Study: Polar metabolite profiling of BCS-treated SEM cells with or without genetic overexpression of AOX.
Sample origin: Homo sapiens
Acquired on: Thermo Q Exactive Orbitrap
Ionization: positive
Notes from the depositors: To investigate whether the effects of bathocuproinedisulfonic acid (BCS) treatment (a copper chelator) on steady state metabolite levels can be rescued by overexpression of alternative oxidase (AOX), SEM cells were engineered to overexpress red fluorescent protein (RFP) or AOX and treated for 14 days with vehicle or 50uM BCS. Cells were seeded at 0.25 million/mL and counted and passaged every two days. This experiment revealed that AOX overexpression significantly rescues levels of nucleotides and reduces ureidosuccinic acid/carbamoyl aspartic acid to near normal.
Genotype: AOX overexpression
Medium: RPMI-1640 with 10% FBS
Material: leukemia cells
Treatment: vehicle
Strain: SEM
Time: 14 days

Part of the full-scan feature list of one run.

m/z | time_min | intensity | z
326.252 | 6.41 | 4.9e4 | -
138.043 | 6.43 | 6.0e4 | -
172.067 | 6.43 | 6.0e4 | -
172.169 | 6.43 | 4.5e4 | -
175.148 | 6.43 | 4.4e4 | -
199.132 | 6.43 | 4.1e4 | -
213.148 | 6.43 | 4.1e4 | -
786.592 | 6.43 | 4.0e4 | -
99.055 | 6.43 | 3.9e4 | -
94.065 | 6.43 | 3.6e4 | -
227.200 | 6.43 | 3.5e4 | -
103.052 | 6.43 | 3.4e4 | -
156.078 | 6.46 | 1.5e5 | -
151.057 | 6.46 | 6.8e4 | -
111.059 | 6.46 | 5.5e4 | -
108.060 | 6.46 | 5.0e4 | -
235.169 | 6.46 | 4.6e4 | -
138.044 | 6.46 | 4.3e4 | -
184.133 | 6.46 | 4.1e4 | -
119.081 | 6.48 | 3.3e5 | -
156.066 | 6.48 | 1.8e5 | -
138.054 | 6.48 | 1.3e5 | -
157.078 | 6.48 | 7.0e4 | -
102.058 | 6.48 | 6.2e4 | -
195.137 | 6.48 | 5.2e4 | -
197.117 | 6.48 | 4.7e4 | -
820.910 | 6.48 | 4.6e4 | -
156.082 | 6.48 | 3.9e4 | -
806.934 | 6.48 | 3.8e4 | -
308.116 | 6.51 | 5.5e4 | -
368.262 | 6.51 | 5.2e4 | -
201.087 | 6.51 | 4.7e4 | -
182.190 | 6.51 | 4.4e4 | -
71.085 | 6.51 | 3.9e4 | -
292.072 | 6.51 | 3.8e4 | -
396.965 | 6.51 | 3.8e4 | -
346.088 | 6.51 | 3.8e4 | -
156.081 | 6.53 | 4.7e4 | -
108.044 | 6.53 | 3.5e4 | -
222.097 | 6.56 | 2.0e5 | -
159.076 | 6.56 | 1.3e5 | -
185.128 | 6.56 | 1.1e5 | -
186.076 | 6.56 | 9.4e4 | -
178.086 | 6.56 | 4.8e4 | -
400.252 | 6.56 | 3.7e4 | -
258.169 | 6.56 | 3.6e4 | -
383.215 | 6.56 | 3.5e4 | -
118.122 | 6.58 | 2.1e5 | -
141.066 | 6.58 | 1.8e5 | -
279.179 | 6.58 | 6.3e4 | -
805.939 | 6.58 | 4.7e4 | -
215.138 | 6.58 | 4.0e4 | -
772.962 | 6.61 | 9.9e4 | -
282.119 | 6.61 | 7.5e4 | -
189.087 | 6.61 | 5.7e4 | -
218.174 | 6.61 | 4.3e4 | -
101.071 | 6.61 | 3.5e4 | -
178.122 | 6.63 | 4.8e5 | 1
214.070 | 6.63 | 2.8e5 | -
388.985 | 6.63 | 9.6e4 | -
189.993 | 6.63 | 5.3e4 | -
133.086 | 6.63 | 4.9e4 | -
788.937 | 6.63 | 3.7e4 | -
90.091 | 6.66 | 3.3e5 | -
232.081 | 6.66 | 1.8e5 | -
372.990 | 6.66 | 9.8e4 | -
308.068 | 6.66 | 4.9e4 | -
390.980 | 6.66 | 4.0e4 | -
196.060 | 6.66 | 3.7e4 | -
375.005 | 6.68 | 1.4e5 | -
170.117 | 6.68 | 9.0e4 | -
773.964 | 6.68 | 3.9e4 | -
308.278 | 6.68 | 3.4e4 | -
150.112 | 6.71 | 6.1e4 | -
293.040 | 6.71 | 3.8e4 | -
284.196 | 6.71 | 3.7e4 | -
146.117 | 6.71 | 3.5e4 | -
203.175 | 6.73 | 1.3e5 | -
190.034 | 6.73 | 3.6e4 | -
761.579 | 6.73 | 3.4e4 | -
146.044 | 6.76 | 8.1e4 | -
177.148 | 6.76 | 3.9e4 | -
173.164 | 6.78 | 1.7e5 | -
408.969 | 6.78 | 1.5e5 | -
145.072 | 6.78 | 1.3e5 | -
133.072 | 6.78 | 1.2e5 | -
134.081 | 6.78 | 1.2e5 | -
204.134 | 6.78 | 5.8e4 | -
190.012 | 6.78 | 4.2e4 | -
360.015 | 6.78 | 4.0e4 | -
161.164 | 6.81 | 5.6e5 | 1
205.104 | 6.81 | 3.1e5 | -
304.050 | 6.81 | 1.5e5 | -
227.086 | 6.83 | 2.2e5 | -
345.085 | 6.86 | 1.6e5 | -
159.149 | 6.86 | 9.3e4 | -
424.943 | 6.89 | 4.4e4 | -
359.011 | 6.91 | 2.3e5 | -
102.091 | 6.91 | 4.1e4 | -
136.075 | 6.91 | 4.1e4 | -
